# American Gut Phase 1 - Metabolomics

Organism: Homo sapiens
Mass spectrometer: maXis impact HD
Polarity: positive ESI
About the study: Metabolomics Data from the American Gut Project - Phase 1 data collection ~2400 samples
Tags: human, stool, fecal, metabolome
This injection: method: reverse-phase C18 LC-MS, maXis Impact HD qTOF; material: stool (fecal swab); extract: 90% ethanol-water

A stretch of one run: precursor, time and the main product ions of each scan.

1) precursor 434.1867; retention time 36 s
Vs > 70 % | 434.1883
M 10–30 % | 137.0464, 201.0678, 392.1824
W ≤ 10 % | 129.0981, 132.1050, 144.0877, 159.0575, 169.0962, 183.0371, 183.1145, 189.0004, 212.0875, 246.0360

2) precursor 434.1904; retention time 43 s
Vs > 70 % | 434.1887
M 10–30 % | 169.0968
W ≤ 10 % | 127.0872, 153.0416, 166.0883, 201.0685, 203.0619, 222.1574, 235.0595, 257.1987, 269.1088, 323.1551, 374.1648, 392.1839

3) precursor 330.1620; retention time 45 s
Vs > 70 % | 166.0867
S 30–70 % | 116.0712, 120.0786
M 10–30 % | 310.1276
W ≤ 10 % | 112.0760, 117.0576, 119.0734, 121.0862, 128.0612, 140.0670, 158.0936, 185.0922, 196.0556, 210.0867

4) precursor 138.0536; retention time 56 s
Vs > 70 % | 138.0545
M 10–30 % | 126.0439
W ≤ 10 % | 95.0690, 99.9469, 105.0432, 117.0369, 119.0399, 120.0399, 120.0790, 121.0110, 125.9579, 126.9693, 135.0432

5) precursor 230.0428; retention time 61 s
Vs > 70 % | 230.0406
M 10–30 % | 181.0329, 186.0277
W ≤ 10 % | 86.0602, 116.0710, 132.1034, 144.0999, 165.0201, 168.0635, 190.0385, 194.0400, 196.1009, 203.9983, 206.0536

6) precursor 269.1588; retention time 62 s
Vs > 70 % | 110.0699
S 30–70 % | 269.1617
M 10–30 % | 83.0617, 111.0738, 136.0766, 138.0643, 141.0661, 178.1343, 223.1135, 251.1475
W ≤ 10 % | 121.0477, 133.0651, 165.0532, 188.1990

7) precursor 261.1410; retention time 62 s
Vs > 70 % | 243.1334
S 30–70 % | 197.1279
M 10–30 % | 84.0422, 86.0947, 132.0999, 237.0065
W ≤ 10 % | 102.0540, 129.0646, 130.0844, 138.0568, 171.1117, 216.1170, 218.9897, 244.1275

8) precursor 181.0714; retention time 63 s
Vs > 70 % | 181.0729
M 10–30 % | 113.9618, 137.0814, 138.0625, 163.0364
W ≤ 10 % | 84.0806, 97.9683, 110.0686, 111.0733, 123.0378, 139.0376, 147.0336, 159.9693, 162.0210

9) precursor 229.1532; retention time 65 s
Vs > 70 % | 229.1544
W ≤ 10 % | 144.9221, 163.9716, 164.1031, 172.0493, 179.0290, 185.1662, 186.1077, 186.9535, 194.0466, 210.0790, 211.9566, 220.1189, 221.0316

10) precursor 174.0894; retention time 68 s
Vs > 70 % | 174.0909
M 10–30 % | 140.9593, 146.0970, 151.0214
W ≤ 10 % | 115.0941, 129.1019, 131.9301, 144.0776, 145.9912, 149.9421, 150.0113, 155.0857

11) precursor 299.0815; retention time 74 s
Vs > 70 % | 136.0602
M 10–30 % | 97.0274, 137.0602, 280.1206, 299.0819
W ≤ 10 % | 97.1028, 116.0719, 139.9794, 156.1025, 162.0800, 185.1349, 191.2027, 222.0722, 252.1606

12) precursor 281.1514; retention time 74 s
Vs > 70 % | 136.0751
M 10–30 % | 113.0655, 119.0503, 137.0768
W ≤ 10 % | 119.0839, 123.0777, 144.0676, 181.8919, 182.0780, 193.0842, 219.0697, 261.1534, 264.0756, 271.1169

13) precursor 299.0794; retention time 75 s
Vs > 70 % | 136.0611
M 10–30 % | 137.0606, 268.0977, 299.0750
W ≤ 10 % | 97.0264, 110.9984, 129.1058, 132.9802, 222.0703, 244.9728, 258.1429, 264.0941, 280.1361, 282.1161

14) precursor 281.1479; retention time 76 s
Vs > 70 % | 136.0727
M 10–30 % | 116.0673, 137.0760
W ≤ 10 % | 89.0581, 101.0591, 133.0499, 151.1030, 182.0897, 183.0824, 192.0478, 234.1009, 238.0334, 248.1550, 263.1376

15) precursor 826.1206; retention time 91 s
Vs > 70 % | 622.0282
S 30–70 % | 205.0972
M 10–30 % | 188.0700, 540.0063, 623.0285, 638.6187, 644.0100
W ≤ 10 % | 146.0596, 333.9510, 524.5076, 534.0871, 573.8275, 624.0255, 780.1584

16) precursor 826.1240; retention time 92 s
Vs > 70 % | 622.0307
M 10–30 % | 188.0728, 205.0968, 540.0139
W ≤ 10 % | 197.0699, 208.9644, 227.0351, 331.9519, 449.0693, 455.9879, 477.9727, 517.5025, 614.0182, 623.0411

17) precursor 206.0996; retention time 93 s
Vs > 70 % | 188.0705
S 30–70 % | 146.0595
M 10–30 % | 118.0635, 144.0811, 189.0735
W ≤ 10 % | 117.0554, 132.0793, 147.0609, 159.0869

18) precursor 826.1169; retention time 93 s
Vs > 70 % | 622.0258
M 10–30 % | 188.0695, 205.0944
W ≤ 10 % | 146.0622, 331.9539, 623.0424, 624.0408, 644.0193

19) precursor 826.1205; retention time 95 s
Vs > 70 % | 622.0297
M 10–30 % | 188.0700, 205.0967
W ≤ 10 % | 206.1032, 393.9706, 540.0054, 623.0335

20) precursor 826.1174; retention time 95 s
Vs > 70 % | 622.0278
M 10–30 % | 188.0686, 205.0966, 623.0251
W ≤ 10 % | 206.0996

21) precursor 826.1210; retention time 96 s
Vs > 70 % | 622.0317
S 30–70 % | 205.0944
M 10–30 % | 540.0087, 623.0325
W ≤ 10 % | 188.0697, 207.1030

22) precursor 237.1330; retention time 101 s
Vs > 70 % | 190.1218
S 30–70 % | 119.0722
M 10–30 % | 118.0630
W ≤ 10 % | 91.0558, 120.0812, 137.1066, 159.0625, 172.1097, 191.1219, 237.1362

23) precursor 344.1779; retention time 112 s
Vs > 70 % | 116.0687
S 30–70 % | 201.1245, 229.1189, 231.0964
M 10–30 % | 118.0848, 135.0811, 183.1155, 184.0923, 211.1094, 213.0858, 231.7660, 342.1517
W ≤ 10 % | 81.0333, 133.1071

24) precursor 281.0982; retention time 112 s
Vs > 70 % | 136.0605
M 10–30 % | 120.0703, 162.0396, 281.1008
W ≤ 10 % | 119.0358, 139.0513, 160.0417, 174.0874, 216.9148, 223.1046, 236.1798, 239.1508, 262.1018, 269.0655

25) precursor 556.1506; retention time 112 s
Vs > 70 % | 136.0611
M 10–30 % | 81.0344, 556.1551
W ≤ 10 % | 137.0513, 166.0901, 187.1087, 247.0935, 259.1066, 261.1315, 344.0906, 382.3462, 467.1673, 484.0235, 500.1443

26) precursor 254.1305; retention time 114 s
Vs > 70 % | 239.1484
S 30–70 % | 89.0599
M 10–30 % | 103.0369, 133.0840, 177.1107, 207.1255, 235.1118
W ≤ 10 % | 87.0420, 147.0972, 158.1137, 164.0695, 195.1334, 227.1746, 246.1385

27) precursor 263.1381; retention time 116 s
Vs > 70 % | 261.1306
S 30–70 % | 263.1375
W ≤ 10 % | 86.0959, 106.9323, 159.0929, 227.0806, 246.0701

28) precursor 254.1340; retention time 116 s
Vs > 70 % | 239.1459
S 30–70 % | 89.0595
M 10–30 % | 103.0412, 121.0802, 133.0712, 147.0621, 207.1182, 231.1339
W ≤ 10 % | 134.0852, 137.0345, 177.1049, 180.0855, 182.0289, 191.0366

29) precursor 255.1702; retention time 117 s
Vs > 70 % | 239.1479
S 30–70 % | 133.0848
M 10–30 % | 89.0586, 134.0881, 178.0439
W ≤ 10 % | 131.0701, 145.0649, 151.0844, 154.0833, 177.1174, 183.0518, 195.1234, 223.0488, 255.1726

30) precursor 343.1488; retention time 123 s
Vs > 70 % | 265.1165, 283.1329, 300.0879, 341.1678
S 30–70 % | 176.1110, 178.0676, 205.0516, 229.1544, 248.1386, 266.1013, 266.1214, 322.1720, 341.0179, 341.2650

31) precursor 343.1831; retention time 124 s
Vs > 70 % | 343.1861
M 10–30 % | 213.0900, 229.1520, 341.1255
W ≤ 10 % | 128.1027, 136.0268, 167.0380, 200.1362, 210.0901, 221.0747, 240.1189, 290.1219, 297.1070, 308.1132

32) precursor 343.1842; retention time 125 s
Vs > 70 % | 343.1884
M 10–30 % | 84.0826, 116.0703, 195.0694, 213.1260, 229.1197, 229.1464, 283.1290, 315.0290, 341.1878
W ≤ 10 % | 200.1409, 203.1102, 299.0927, 327.1162

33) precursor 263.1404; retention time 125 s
Vs > 70 % | 120.0830, 175.1134, 204.0750, 217.1376, 219.1177, 226.1092, 242.0519, 246.1101
S 30–70 % | 129.0708, 134.0132, 159.0795, 202.1076, 210.0812, 261.1231

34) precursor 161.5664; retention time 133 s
Vs > 70 % | 139.0512
S 30–70 % | 126.0434
M 10–30 % | 113.0360, 117.0377, 145.0174
W ≤ 10 % | 100.0289, 119.0050, 119.9960, 130.0847, 133.0649, 135.0501, 143.0668, 147.0982, 148.0558

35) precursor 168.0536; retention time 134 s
Vs > 70 % | 168.0526
M 10–30 % | 123.0904, 125.0573, 126.0467, 137.1809, 139.0471, 148.0564
W ≤ 10 % | 89.0586, 110.9683, 125.1082, 133.0343, 145.0178, 145.0498, 150.0928

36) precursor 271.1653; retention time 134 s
Vs > 70 % | 271.1663
W ≤ 10 % | 82.0635, 134.0315, 136.0782, 154.0817, 156.0040, 156.1055, 161.1293, 168.0751, 169.0999, 224.0927, 226.1517, 253.1122, 255.0797

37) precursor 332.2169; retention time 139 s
Vs > 70 % | 187.1440, 215.1378
S 30–70 % | 116.0698, 188.1459
M 10–30 % | 84.0464, 130.0607, 173.1249, 188.0621, 199.0850, 201.1237, 314.1525, 315.1456, 330.1015, 330.2007

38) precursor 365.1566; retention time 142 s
Vs > 70 % | 365.1558
M 10–30 % | 363.1616
W ≤ 10 % | 120.0793, 157.1342, 175.0569, 178.1289, 182.0809, 221.1307, 233.0695, 269.1552, 301.1504, 346.1623, 347.1689, 348.1552

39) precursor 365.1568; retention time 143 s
Vs > 70 % | 363.1623
S 30–70 % | 365.1559
M 10–30 % | 305.1552

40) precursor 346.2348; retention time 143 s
Vs > 70 % | 327.2007
S 30–70 % | 89.0592, 133.0851
M 10–30 % | 177.1105, 328.2044
W ≤ 10 % | 344.2270

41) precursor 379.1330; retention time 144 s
Vs > 70 % | 377.1451
S 30–70 % | 379.1313
M 10–30 % | 261.1245, 319.1358
W ≤ 10 % | 163.0270, 172.0764, 189.0454, 201.1217, 215.1373, 219.1201, 267.1375, 277.0922, 334.1772, 335.1625

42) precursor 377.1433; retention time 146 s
Vs > 70 % | 377.1405
M 10–30 % | 319.1403
W ≤ 10 % | 139.0502, 167.1132, 211.9956, 227.1427, 228.1318, 234.1247, 236.1189, 261.1205, 263.1261, 273.1274, 302.1022, 375.1617

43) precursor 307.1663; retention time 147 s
Vs > 70 % | 307.1629
M 10–30 % | 86.0971, 116.0697, 220.0992, 244.0961, 247.0954, 249.0740, 260.0914, 271.1108, 272.0959, 285.0766, 289.1176, 289.1472, 305.1497

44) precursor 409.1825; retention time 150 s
Vs > 70 % | 409.1838
M 10–30 % | 407.1909
W ≤ 10 % | 120.0806, 149.0668, 150.9232, 167.0521, 171.1103, 182.0795, 201.1204, 251.1213, 271.1000, 278.1059, 305.1561, 407.0298

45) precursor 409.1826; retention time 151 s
Vs > 70 % | 409.1825
M 10–30 % | 407.1908
W ≤ 10 % | 132.1013, 161.1038, 203.1188, 205.0925, 233.0714, 233.1596, 264.1435, 278.1182, 349.1840, 373.1091, 406.1693, 407.2398

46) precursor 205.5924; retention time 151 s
Vs > 70 % | 161.0650, 183.0770
S 30–70 % | 139.0500, 189.0446
M 10–30 % | 126.0429, 145.0157, 148.0558, 163.0274, 181.0353
W ≤ 10 % | 118.0550, 119.0384, 138.0424, 152.0570, 161.0117

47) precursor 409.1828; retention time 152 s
Vs > 70 % | 407.1878
S 30–70 % | 409.1823
W ≤ 10 % | 349.1814

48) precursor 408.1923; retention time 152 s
Vs > 70 % | 408.1921
S 30–70 % | 349.1827
W ≤ 10 % | 120.0814, 350.1861

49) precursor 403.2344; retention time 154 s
Vs > 70 % | 385.2059
S 30–70 % | 103.0387
M 10–30 % | 89.0586, 131.0676, 133.0843, 177.1111, 349.1808, 403.2379
W ≤ 10 % | 86.0939, 134.0939, 163.0956, 175.0975, 191.0934, 386.1932

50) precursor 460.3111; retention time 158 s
Vs > 70 % | 460.3100
S 30–70 % | 415.2566
M 10–30 % | 133.0831, 416.2580, 458.2112
W ≤ 10 % | 81.0321, 177.1121, 183.0778, 201.1234, 265.1679, 290.0246, 290.1212, 389.2195, 458.7233

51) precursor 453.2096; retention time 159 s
Vs > 70 % | 451.2150
S 30–70 % | 453.2111
M 10–30 % | 393.2081

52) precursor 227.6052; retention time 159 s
Vs > 70 % | 161.0642, 205.0896
S 30–70 % | 183.0765, 189.0413
M 10–30 % | 114.0722, 145.0167, 163.0282, 174.0777, 181.0484, 196.0866, 207.0578, 208.0575
W ≤ 10 % | 89.0574, 139.0485

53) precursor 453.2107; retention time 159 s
Vs > 70 % | 451.2154
M 10–30 % | 393.2112, 453.2118

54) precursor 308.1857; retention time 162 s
Vs > 70 % | 208.0962
S 30–70 % | 162.0919
M 10–30 % | 123.0447, 147.1206, 162.1158, 165.0588, 175.0797, 193.0664, 208.0549, 209.0988, 255.0942, 262.1035, 283.8279, 306.1204

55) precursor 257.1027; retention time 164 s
Vs > 70 % | 257.1037
S 30–70 % | 147.0370, 160.0464, 182.0605, 249.0396
M 10–30 % | 84.0805, 117.0893, 138.0322, 159.0551, 183.0584, 205.0144, 234.0707, 240.1932, 248.0374

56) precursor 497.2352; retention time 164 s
Vs > 70 % | 497.2356
S 30–70 % | 495.2406
W ≤ 10 % | 271.0767, 437.2350

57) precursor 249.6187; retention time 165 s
Vs > 70 % | 157.0481, 227.1020
S 30–70 % | 139.0029, 145.0184, 183.0774, 185.0443, 189.0467, 205.0916, 207.0539, 233.0708
M 10–30 % | 139.0513, 161.0637, 163.0262, 204.0569

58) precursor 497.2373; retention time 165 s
Vs > 70 % | 495.2403
M 10–30 % | 497.2369
W ≤ 10 % | 437.2361

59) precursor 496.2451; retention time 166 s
Vs > 70 % | 496.2446
S 30–70 % | 437.2359
W ≤ 10 % | 214.1433, 438.2374, 494.2180

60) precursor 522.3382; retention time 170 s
Vs > 70 % | 503.3060, 520.3330
S 30–70 % | 89.0591, 133.0852
M 10–30 % | 177.1111, 504.3078
W ≤ 10 % | 221.1368, 265.1640, 505.3094, 522.3386
